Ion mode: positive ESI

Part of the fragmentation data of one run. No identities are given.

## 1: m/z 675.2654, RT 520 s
-----
{675.265, 0.80}
{490.580, 0.03}
{408.145, 0.04}
{407.142, 1.00}
{321.762, 0.03}
{219.984, 0.03}
{184.073, 0.32}
{121.935, 0.03}
-----

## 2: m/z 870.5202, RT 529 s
-----
{619.469, 0.07}
{185.078, 0.02}
{184.074, 1.00}
{146.982, 0.40}
{125.000, 0.02}
{86.097, 0.36}
{81.070, 0.05}
{67.055, 0.02}
-----

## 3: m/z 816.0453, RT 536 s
-----
{186.078, 0.05}
{185.077, 0.14}
{184.074, 1.00}
{146.982, 0.19}
{125.000, 0.05}
{87.100, 0.02}
{86.097, 0.22}
-----

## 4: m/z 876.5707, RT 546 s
-----
{741.280, 0.03}
{625.518, 0.04}
{551.674, 0.03}
{497.830, 0.03}
{266.750, 0.03}
{185.078, 0.03}
{184.074, 1.00}
{146.982, 0.79}
{130.001, 0.03}
{125.000, 0.03}
{95.086, 0.04}
{86.097, 0.43}
{81.070, 0.03}
{67.055, 0.04}
-----

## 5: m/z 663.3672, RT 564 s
-----
{663.369, 1.00}
{654.281, 0.07}
{590.153, 0.07}
{383.141, 0.11}
{351.711, 0.08}
{91.925, 0.07}
{72.929, 0.06}
-----

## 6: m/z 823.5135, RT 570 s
-----
{823.512, 0.12}
{536.663, 0.04}
{495.274, 0.03}
{351.232, 0.04}
{292.347, 0.03}
{185.077, 0.05}
{184.074, 1.00}
{146.982, 0.15}
{142.144, 0.03}
{125.000, 0.03}
{117.957, 0.03}
{86.097, 0.24}
{63.948, 0.03}
-----
